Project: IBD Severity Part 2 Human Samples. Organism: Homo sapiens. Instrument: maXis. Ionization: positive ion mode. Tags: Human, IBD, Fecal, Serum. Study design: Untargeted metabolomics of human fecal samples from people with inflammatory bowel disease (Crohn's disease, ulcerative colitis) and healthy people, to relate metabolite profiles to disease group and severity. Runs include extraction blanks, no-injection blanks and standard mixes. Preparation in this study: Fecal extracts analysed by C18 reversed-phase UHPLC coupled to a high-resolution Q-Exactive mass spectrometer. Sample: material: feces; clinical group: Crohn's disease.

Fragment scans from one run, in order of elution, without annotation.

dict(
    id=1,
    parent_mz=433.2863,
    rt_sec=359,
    ms2=[(93.0695,5),(95.0847,4),(107.0838,7),(109.1007,6),(119.0854,5),(121.1009,8),(133.0996,7),(135.1153,12),(147.1145,11),(149.1321,7),(161.1309,8),(163.1453,6),(175.1450,7),(181.1185,6),(195.1375,4),(201.1620,4),(215.1799,15),(221.1503,7),(247.1699,7),(261.1848,6),(275.1995,9),(357.2780,72),(358.2812,22),(395.2238,35),(396.2271,10),(413.2343,62),(414.2364,22),(431.2450,100)]
)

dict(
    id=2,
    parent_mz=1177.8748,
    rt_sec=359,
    ms2=[(339.2661,2),(357.2776,72),(358.2811,19),(359.2843,2),(375.2878,36),(376.2910,9),(377.2939,2),(393.2993,7),(394.3018,2),(767.5786,10),(768.5842,5),(769.5861,1),(785.5900,100),(786.5936,51),(787.5972,15),(788.6005,3)]
)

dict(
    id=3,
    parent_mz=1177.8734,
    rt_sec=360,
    ms2=[(339.2663,2),(357.2764,68),(358.2798,17),(359.2837,3),(375.2867,34),(376.2903,10),(377.2931,1),(393.2973,7),(394.3011,2),(767.5779,9),(768.5798,5),(769.5833,1),(785.5872,100),(786.5907,52),(787.5945,16),(788.6001,3)]
)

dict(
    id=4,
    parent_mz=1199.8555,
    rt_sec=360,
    ms2=[(357.2755,2),(413.2642,3),(415.2789,65),(416.2834,17),(417.2853,2),(433.2892,11),(434.2924,2),(608.4147,6),(608.9177,5),(609.4195,2),(785.5872,2),(805.5539,2),(807.5693,100),(808.5727,53),(809.5760,15),(810.5771,3),(823.5351,2),(824.5366,1)]
)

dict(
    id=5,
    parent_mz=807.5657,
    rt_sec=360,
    ms2=[(357.2771,14),(358.2795,4),(412.2703,1),(413.2638,6),(414.2654,2),(415.2794,100),(416.2830,28),(417.2865,4),(433.2898,16),(434.2921,5),(599.4091,1),(608.4154,6),(608.9169,5),(609.4183,3),(805.5228,2),(807.5629,1)]
)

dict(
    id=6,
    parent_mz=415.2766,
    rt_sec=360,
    ms2=[(93.0699,7),(95.0837,9),(105.0699,8),(107.0843,15),(109.1001,14),(119.0849,11),(121.1011,14),(123.1154,6),(133.1002,15),(135.1166,16),(147.1158,17),(149.1331,7),(161.1313,12),(175.1487,12),(177.1269,7),(215.1767,11),(247.1668,12),(261.1841,9),(263.1974,7),(276.2011,6),(339.2680,6),(357.2739,33),(358.2798,13),(395.2233,42),(396.2267,22),(397.2253,6),(413.2356,48),(415.2782,100)]
)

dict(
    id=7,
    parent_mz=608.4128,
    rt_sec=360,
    ms2=[(89.0585,3),(102.0667,2),(124.0794,2),(133.0853,4),(144.0755,2),(146.0932,2),(177.1115,2),(188.1024,2),(339.2665,4),(357.2759,100),(358.2805,26),(359.2834,4),(403.2651,6),(403.7660,3),(411.2616,3),(411.7664,2),(412.2701,11),(412.7712,4),(421.2773,5),(421.7797,2),(431.2441,4),(449.2551,7),(450.2601,2),(467.2656,5),(590.4064,2),(599.4112,3),(599.9119,3),(608.4155,14)]
)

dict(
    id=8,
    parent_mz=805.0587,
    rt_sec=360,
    ms2=[(357.2764,4),(358.2816,1),(413.2631,15),(414.2672,4),(415.2791,100),(416.2831,21),(417.2850,2),(433.2902,14),(434.2909,3),(599.4113,2),(607.4075,4),(607.9102,2),(608.4159,34),(608.9164,25),(609.4172,11),(609.9206,3),(610.4160,2)]
)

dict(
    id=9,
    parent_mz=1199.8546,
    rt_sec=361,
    ms2=[(357.2756,2),(413.2628,17),(414.2657,4),(415.2784,69),(416.2816,18),(417.2850,3),(433.2888,11),(434.2910,3),(607.9092,1),(608.4128,5),(608.9192,4),(609.4187,1),(785.5860,1),(805.5524,5),(806.5553,2),(807.5673,100),(808.5716,50),(809.5739,13),(810.5734,3),(823.5319,1)]
)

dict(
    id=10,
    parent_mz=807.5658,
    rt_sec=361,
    ms2=[(357.2760,14),(358.2809,3),(411.2636,1),(412.2699,1),(413.2632,22),(414.2668,6),(415.2782,100),(416.2818,25),(417.2828,4),(433.2891,16),(434.2905,4),(608.4146,5),(608.9162,4),(609.4167,2),(805.5254,2)]
)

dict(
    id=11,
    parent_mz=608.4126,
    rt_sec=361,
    ms2=[(89.0582,5),(102.0653,4),(124.0784,3),(133.0845,9),(144.0759,4),(146.0918,5),(177.1108,4),(188.1028,2),(339.2643,3),(357.2759,100),(358.2784,24),(359.2824,4),(375.2849,2),(394.7656,3),(402.2533,6),(403.2630,5),(410.2552,3),(411.2617,9),(411.7619,5),(412.2690,6),(412.7729,6),(421.2782,5),(431.2428,4),(447.2344,3),(449.2541,10),(467.2632,4),(599.4091,2),(608.4136,9)]
)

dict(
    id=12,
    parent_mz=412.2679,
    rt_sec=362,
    ms2=[(95.0856,3),(107.0832,3),(109.0996,4),(121.1002,3),(135.1149,3),(147.1152,3),(149.1304,4),(153.0903,3),(161.1293,5),(163.1457,3),(175.1459,5),(195.1345,5),(207.1362,3),(215.1770,7),(221.1515,4),(235.1675,3),(247.1658,6),(249.1857,4),(275.1991,7),(301.2144,3),(321.2521,3),(337.2482,4),(339.2643,5),(355.2576,6),(357.2752,100),(358.2786,25),(359.2802,4),(395.2209,5)]
)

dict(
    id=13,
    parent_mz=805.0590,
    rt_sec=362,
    ms2=[(357.2766,5),(358.2792,2),(410.3232,1),(411.2608,2),(413.2625,35),(414.2659,9),(415.2784,100),(416.2817,21),(417.2845,2),(433.2886,15),(434.2921,3),(607.4020,4),(607.9102,4),(608.4135,23),(608.9156,16),(609.4174,8),(609.9191,3),(610.4113,1)]
)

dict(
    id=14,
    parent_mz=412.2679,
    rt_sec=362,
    ms2=[(81.0693,3),(93.0708,3),(95.0846,3),(107.0849,4),(109.1002,4),(121.0984,6),(133.1010,4),(135.1168,7),(147.1153,4),(153.0907,4),(161.1317,12),(163.1463,3),(189.1591,3),(195.1364,8),(201.1630,5),(215.1798,7),(221.1525,4),(247.1662,9),(249.1820,5),(261.1798,3),(275.1986,3),(301.2139,4),(321.2558,5),(355.2654,7),(357.2775,100),(358.2774,23),(395.2230,10),(396.2321,3)]
)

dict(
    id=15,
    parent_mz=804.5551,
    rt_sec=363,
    ms2=[(357.2747,4),(375.2900,1),(410.2647,1),(410.3313,1),(413.2635,31),(414.2646,6),(415.2795,100),(416.2837,18),(417.2894,1),(433.2899,18),(434.2917,3),(607.4093,3),(607.9063,3),(608.4152,16),(608.9174,15),(609.4218,7),(609.9218,2)]
)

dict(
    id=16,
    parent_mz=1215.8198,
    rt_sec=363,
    ms2=[(357.2748,7),(433.2553,3),(631.9062,4),(821.5231,16),(822.5219,6),(823.5349,100),(824.5419,46),(825.5361,14),(828.5255,2),(829.5515,5),(830.5567,4),(1014.7118,3),(1115.4410,2),(1212.6010,2)]
)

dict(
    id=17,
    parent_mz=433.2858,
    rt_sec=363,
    ms2=[(109.1002,8),(119.0843,4),(121.0996,11),(133.0996,10),(135.1143,9),(147.1147,12),(149.1312,11),(154.9385,5),(161.1298,9),(173.1337,4),(175.1477,5),(187.1448,4),(201.1594,5),(203.1798,5),(215.1748,10),(221.1517,5),(229.1918,4),(243.2103,4),(261.1830,4),(275.2023,6),(357.2780,61),(358.2791,10),(395.2250,35),(396.2255,8),(413.2335,47),(414.2396,16),(429.2180,7),(431.2442,100)]
)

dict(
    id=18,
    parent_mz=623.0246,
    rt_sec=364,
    ms2=[(73.0279,5),(89.0587,17),(102.0678,13),(124.0792,9),(133.0844,14),(144.0773,11),(146.0938,4),(155.0979,4),(162.1122,4),(166.0905,9),(177.1127,8),(188.1035,7),(210.1169,5),(331.9543,8),(351.9613,5),(353.9543,6),(357.2813,4),(393.9734,8),(413.9768,14),(415.9724,9),(455.9830,12),(457.9808,6),(475.9951,19),(477.9897,28),(540.0067,75),(541.0052,15),(558.0142,22),(623.0302,100)]
)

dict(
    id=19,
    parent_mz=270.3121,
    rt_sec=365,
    ms2=[(84.9591,5),(114.1251,6),(137.1012,4),(184.2063,6),(186.2201,43),(187.2224,13),(244.0863,4),(270.3153,100)]
)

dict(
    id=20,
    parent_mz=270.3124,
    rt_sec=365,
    ms2=[(102.1267,11),(107.0833,4),(114.1266,4),(152.9717,3),(156.8920,4),(184.2070,3),(186.2210,65),(187.2232,9),(211.0958,3),(259.1227,4),(270.3149,100)]
)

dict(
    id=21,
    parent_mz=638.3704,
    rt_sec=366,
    ms2=[(73.0275,9),(80.0546,18),(89.0593,64),(102.0673,16),(124.0804,43),(133.0857,100),(144.0778,27),(146.0924,43),(155.1008,18),(166.0906,40),(177.1120,76),(188.1009,33),(192.0970,10),(210.1161,11),(221.1375,22),(232.1275,14),(236.1280,9),(254.1434,10),(265.1456,10),(279.8245,9),(283.1701,10),(331.1718,8),(394.2014,7),(437.2325,6),(473.3110,7),(481.2637,8),(569.3250,7),(636.2126,7)]
)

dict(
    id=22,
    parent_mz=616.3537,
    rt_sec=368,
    ms2=[(73.0277,13),(80.0538,13),(87.0463,6),(89.0581,52),(102.0673,37),(117.0913,7),(124.0800,27),(131.0669,17),(133.0852,100),(144.0747,27),(146.0917,21),(155.0984,21),(166.0900,44),(168.1054,12),(175.0944,7),(177.1123,46),(178.1152,7),(188.1019,11),(199.0947,11),(199.1242,9),(221.1349,17),(232.1310,38),(235.7923,8),(254.1438,11),(265.1698,7),(276.1562,7),(437.2358,6),(481.2587,7)]
)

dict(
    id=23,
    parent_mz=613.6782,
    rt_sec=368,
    ms2=[(73.0273,6),(87.0420,8),(89.0593,55),(102.0665,19),(113.0576,9),(117.0911,6),(124.0804,32),(133.0859,100),(134.0885,9),(144.0767,14),(146.0941,21),(155.0976,8),(159.0988,7),(166.0901,23),(175.0917,10),(177.1104,50),(178.1154,16),(190.1205,7),(199.0928,7),(199.1207,10),(210.1167,16),(221.1365,10),(233.1333,7),(251.8096,7),(254.1434,20),(303.1636,6),(437.2453,7),(536.0918,6)]
)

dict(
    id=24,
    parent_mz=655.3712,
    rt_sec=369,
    ms2=[(73.0286,8),(80.0538,17),(89.0598,48),(102.0663,27),(117.0903,14),(124.0802,29),(133.0853,100),(144.0720,12),(146.0945,21),(149.0930,6),(155.0997,20),(159.0976,11),(166.0896,40),(168.1057,8),(177.1110,56),(188.1012,27),(201.1132,10),(221.1414,12),(222.1408,10),(227.1333,7),(232.1298,16),(265.1624,15),(279.8177,8),(304.1632,6),(309.1952,7),(331.1776,8),(437.2184,7),(529.2877,6)]
)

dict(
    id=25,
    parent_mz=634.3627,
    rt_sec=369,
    ms2=[(73.0275,16),(73.0650,7),(80.0538,17),(89.0598,59),(102.0667,41),(117.0893,11),(124.0797,43),(133.0861,100),(134.0894,10),(144.0758,15),(146.0942,25),(155.0995,19),(166.0906,33),(168.1055,15),(177.1110,58),(188.1020,21),(199.1243,11),(210.1178,32),(221.1355,18),(231.1175,7),(232.1338,21),(250.8013,11),(254.1448,13),(294.8300,10),(314.8246,8),(375.1967,7),(482.2519,8),(613.3589,8)]
)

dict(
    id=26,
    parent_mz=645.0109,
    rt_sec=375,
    ms2=[(73.0271,6),(80.0537,29),(87.0428,8),(89.0592,44),(107.9672,7),(113.0603,6),(115.0755,6),(124.0807,23),(133.0853,100),(144.0756,48),(146.0944,34),(155.0989,24),(166.0901,25),(177.1119,32),(188.1027,43),(192.0950,10),(193.1130,7),(199.1233,8),(210.1143,21),(221.1190,11),(221.1377,15),(232.1281,12),(279.8148,10),(294.1613,7),(562.9236,6),(613.3533,6),(643.4554,6),(645.0023,6)]
)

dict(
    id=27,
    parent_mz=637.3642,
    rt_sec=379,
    ms2=[(73.0275,9),(80.0540,19),(87.0421,6),(89.0593,38),(102.0658,9),(104.0324,6),(124.0818,15),(131.0671,8),(133.0854,100),(144.0776,17),(146.0935,29),(155.0974,17),(161.1135,6),(166.0927,12),(168.1042,16),(175.0970,20),(177.1131,57),(188.1020,23),(190.1215,11),(210.1151,13),(210.1803,6),(221.1336,13),(232.1291,9),(254.1422,8),(283.1690,6),(393.2008,6),(594.9907,7),(635.2463,6)]
)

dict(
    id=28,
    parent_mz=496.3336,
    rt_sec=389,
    ms2=[(86.0961,17),(104.1061,30),(105.1075,2),(117.9962,2),(125.0001,6),(184.0728,100),(185.0762,7),(186.0803,2),(258.1100,4),(313.2771,6),(496.3383,11)]
)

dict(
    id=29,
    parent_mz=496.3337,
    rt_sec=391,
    ms2=[(86.0968,8),(98.9860,2),(102.0652,3),(104.1061,35),(125.0013,5),(133.0974,3),(163.0163,4),(165.0237,2),(184.0725,100),(185.0759,16),(274.1037,2),(286.9915,2),(313.2796,3),(314.2841,5),(321.8293,2),(381.2003,2),(479.3306,2),(496.3411,8)]
)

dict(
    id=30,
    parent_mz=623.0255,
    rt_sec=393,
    ms2=[(73.0286,7),(89.0593,12),(131.0686,4),(133.0860,7),(144.0785,4),(166.0871,4),(177.1123,5),(289.9404,4),(291.9408,4),(331.9514,9),(351.9601,8),(371.9656,5),(391.9716,4),(393.9722,18),(413.9745,6),(415.9734,10),(416.9702,4),(455.9856,12),(475.9975,13),(477.9888,33),(478.9972,5),(540.0061,100),(541.0109,9),(542.0091,4),(558.0119,22),(623.0329,89)]
)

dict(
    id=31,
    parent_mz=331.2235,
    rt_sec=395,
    ms2=[(81.0701,9),(91.0546,15),(95.0863,12),(105.0692,31),(119.0850,19),(123.0440,35),(133.1006,39),(137.0579,29),(141.0687,11),(145.0612,8),(147.0806,22),(147.1176,15),(149.0582,9),(175.0734,8),(175.1098,20),(183.0810,12),(187.0779,8),(193.1214,100),(201.0923,45),(202.0882,8),(210.0984,8),(217.1226,12),(224.1183,15),(225.1267,12),(227.1036,11),(231.1317,8),(271.1699,13),(313.2177,28)]
)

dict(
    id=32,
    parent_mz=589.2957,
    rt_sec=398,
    ms2=[(73.0285,6),(89.0593,8),(102.0668,9),(124.0809,7),(133.0863,32),(137.0637,4),(144.0764,5),(166.0911,6),(177.1096,11),(180.1030,41),(181.1057,6),(188.1031,11),(297.1243,5),(299.1361,100),(300.1436,29),(301.1546,8),(303.1712,9),(304.1657,5),(464.2137,11),(465.2242,6),(466.2478,4)]
)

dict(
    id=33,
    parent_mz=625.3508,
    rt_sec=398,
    ms2=[(89.0583,2),(133.0856,3),(144.0758,1),(166.0920,2),(289.9419,1),(331.9559,1),(393.9745,3),(413.9750,2),(415.9720,2),(455.9861,3),(457.9882,1),(475.9906,3),(477.9886,5),(540.0034,12),(541.0070,2),(558.0179,4),(559.0240,1),(622.0285,100),(623.0304,28)]
)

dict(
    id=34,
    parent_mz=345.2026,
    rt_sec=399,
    ms2=[(79.0540,13),(91.0544,14),(107.0846,15),(119.0859,30),(120.0903,11),(123.0428,36),(133.1016,13),(137.0600,13),(147.0818,13),(161.0571,25),(161.0926,12),(165.0909,12),(177.1293,22),(187.0752,58),(193.1216,100),(205.1205,16),(207.1398,17),(215.1449,12),(217.1214,36),(229.1221,30),(231.1391,26),(243.1370,27),(257.1566,19),(259.1675,12),(271.1315,14),(299.2023,64),(300.2017,17),(327.1929,29)]
)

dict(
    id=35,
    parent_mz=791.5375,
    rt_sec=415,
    ms2=[(215.1760,2),(359.2924,6),(360.2929,2),(397.2456,2),(415.2509,30),(416.2498,12),(421.2692,3),(433.2610,62),(434.2249,2),(434.2657,16),(451.2726,100),(452.2782,22),(453.2816,8),(576.3903,2),(755.5485,2),(791.5489,85)]
)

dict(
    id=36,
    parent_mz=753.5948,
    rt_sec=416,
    ms2=[(95.0852,3),(135.1166,5),(149.1323,8),(151.1482,2),(163.1475,7),(169.1225,3),(177.1633,6),(181.1220,3),(191.1781,4),(195.1379,8),(205.1584,2),(205.1943,2),(209.1540,5),(217.1953,2),(223.1679,4),(235.1700,3),(237.1841,3),(245.2266,5),(249.1852,5),(263.2008,6),(277.2156,3),(323.2735,11),(324.2768,2),(341.2828,17),(342.2872,4),(359.2942,100),(360.2979,30),(361.3014,4)]
)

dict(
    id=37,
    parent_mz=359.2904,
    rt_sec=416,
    ms2=[(79.0535,18),(81.0690,34),(93.0689,37),(95.0846,65),(105.0700,14),(107.0849,57),(108.0869,11),(109.1000,51),(119.0852,18),(121.1006,88),(123.1151,16),(133.1007,34),(135.1167,100),(136.1193,12),(145.1002,16),(147.1158,29),(149.0947,12),(149.1322,61),(150.1360,11),(159.1176,13),(161.1333,15),(163.1470,25),(175.1475,18),(177.1642,13),(181.1221,15),(189.1634,20),(195.1365,12),(249.1839,12)]
)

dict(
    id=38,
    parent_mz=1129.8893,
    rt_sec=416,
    ms2=[(169.1225,2),(223.1671,1),(277.2154,1),(323.2744,1),(341.2836,8),(342.2862,2),(359.2943,100),(360.2982,25),(361.3000,4),(699.5703,2),(717.5814,2),(718.5889,1),(735.5928,5),(736.5956,3),(737.5995,1),(753.6011,12),(754.6057,6),(755.6079,2)]
)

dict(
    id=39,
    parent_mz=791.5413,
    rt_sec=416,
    ms2=[(83.0854,2),(109.0989,2),(144.0767,1),(341.2818,2),(357.2786,1),(359.2946,13),(360.2950,4),(397.2445,4),(399.2844,2),(415.2524,31),(416.2553,9),(417.2546,2),(421.2659,2),(433.2614,42),(434.2661,13),(451.2722,100),(452.2757,24),(453.2753,3),(469.2885,1),(474.2916,1),(576.8878,1),(585.3932,2),(755.5233,8),(756.5351,3),(757.5349,2),(773.5432,4),(774.5405,4),(791.5496,96)]
)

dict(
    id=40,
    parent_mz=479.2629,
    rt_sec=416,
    ms2=[(81.0699,6),(87.0457,5),(109.0993,7),(397.2423,20),(415.2548,36),(416.2541,17),(433.2631,100),(434.2609,29),(451.2729,50),(452.2752,31),(453.2792,7)]
)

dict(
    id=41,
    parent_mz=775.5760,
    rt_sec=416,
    ms2=[(135.1166,1),(149.1304,2),(195.1393,2),(249.1819,1),(323.2718,1),(341.2810,1),(357.2831,2),(359.2941,17),(360.2991,5),(397.2423,2),(399.2863,100),(400.2898,27),(401.2930,4),(415.2496,2),(433.2614,3),(451.2732,2),(755.5279,8),(756.5302,4),(757.5305,1),(773.5385,3)]
)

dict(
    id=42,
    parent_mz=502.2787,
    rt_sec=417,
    ms2=[(397.2414,27),(398.2438,6),(415.2516,56),(416.2552,14),(417.2600,2),(418.2574,1),(433.2630,72),(434.2651,18),(435.2658,5),(451.2729,100),(452.2756,23),(453.2785,7),(455.2602,1),(499.3773,1),(500.3776,1)]
)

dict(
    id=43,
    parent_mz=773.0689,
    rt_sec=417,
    ms2=[(341.2855,2),(357.2812,1),(359.2950,19),(360.2973,7),(394.3310,2),(399.2865,100),(400.2913,21),(401.2945,1),(417.2914,2),(557.4086,2),(557.9146,2),(737.0621,1),(737.5633,1),(755.5293,6),(756.5296,3),(757.5327,1)]
)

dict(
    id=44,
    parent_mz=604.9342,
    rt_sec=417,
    ms2=[(83.0861,5),(89.0594,6),(124.0801,9),(133.0852,9),(149.1314,9),(155.0982,4),(163.1485,6),(177.1145,6),(177.1644,4),(181.1251,4),(195.1367,6),(209.1545,5),(210.1147,4),(249.1829,5),(263.1981,6),(341.2850,10),(357.2784,16),(358.2816,7),(359.2946,100),(360.2986,18),(361.2975,4),(397.2404,6),(415.2516,19),(433.2635,15),(434.2679,5),(451.2812,6),(557.4114,4),(557.9106,4)]
)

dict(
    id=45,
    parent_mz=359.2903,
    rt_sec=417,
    ms2=[(79.0532,27),(81.0698,49),(83.0857,10),(91.0531,11),(93.0692,58),(95.0850,87),(101.0596,10),(105.0696,22),(107.0847,80),(109.1007,50),(119.0850,17),(121.1006,53),(123.1176,26),(133.1006,22),(135.1156,100),(136.1201,14),(147.1167,24),(149.1319,47),(159.1173,12),(161.1303,15),(163.1485,31),(175.1487,13),(177.1266,12),(189.1638,10),(195.1369,17),(203.1791,10),(235.1695,11),(359.2946,12)]
)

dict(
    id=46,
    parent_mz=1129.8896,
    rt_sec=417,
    ms2=[(169.1213,2),(177.1617,1),(191.1783,1),(223.1678,2),(323.2730,2),(341.2843,9),(342.2876,2),(359.2943,100),(360.2973,24),(361.3023,4),(699.5723,1),(717.5848,2),(718.5848,1),(735.5927,6),(736.5963,3),(753.6035,10),(754.6067,6),(755.6095,2)]
)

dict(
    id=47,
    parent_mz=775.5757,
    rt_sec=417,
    ms2=[(83.0829,1),(181.1208,1),(249.1853,2),(341.2847,2),(357.2771,1),(359.2932,13),(360.2986,4),(399.2860,100),(400.2895,28),(401.2912,3),(415.2538,3),(416.2608,1),(433.2653,2),(451.2822,1),(452.2792,1),(674.4669,1),(755.5276,8),(756.5377,4),(773.5369,6)]
)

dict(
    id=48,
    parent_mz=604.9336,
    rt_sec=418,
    ms2=[(89.0598,7),(102.0674,6),(109.1032,6),(133.0858,18),(135.1140,7),(149.1317,10),(155.0997,4),(163.1467,5),(166.0887,5),(167.1076,4),(174.0705,5),(177.1250,5),(181.1208,7),(195.1365,6),(203.1796,7),(223.1711,7),(249.1827,11),(263.1988,6),(323.2744,5),(341.2831,8),(357.2772,17),(359.2928,100),(360.2960,30),(361.2984,5),(397.2476,5),(415.2486,17),(433.2635,15),(451.2821,6)]
)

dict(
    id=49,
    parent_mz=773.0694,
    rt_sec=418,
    ms2=[(133.0846,2),(341.2857,1),(357.2766,2),(359.2957,17),(360.2951,3),(394.3296,2),(399.2870,100),(400.2903,17),(401.2923,2),(417.2971,1),(557.4163,2),(566.4132,1),(737.0471,1),(755.5279,4),(756.5324,2)]
)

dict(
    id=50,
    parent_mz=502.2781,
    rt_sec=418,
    ms2=[(397.2421,31),(398.2455,6),(399.2499,1),(415.2520,62),(416.2551,16),(417.2518,3),(433.2630,71),(434.2653,23),(435.2702,5),(451.2727,100),(452.2782,29),(453.2808,4),(454.2710,2),(469.2872,4),(470.2853,1),(479.2873,1),(500.3692,2)]
)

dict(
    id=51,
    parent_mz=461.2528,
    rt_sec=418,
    ms2=[(80.9482,5),(82.9433,7),(177.0871,4),(397.2409,59),(398.2437,30),(399.2318,6),(401.2349,4),(403.2500,4),(415.2535,82),(416.2560,20),(417.2533,9),(433.2614,90),(434.2652,45),(435.2677,6),(451.2009,4),(451.2711,100),(452.2776,46),(453.2798,6),(459.3303,5)]
)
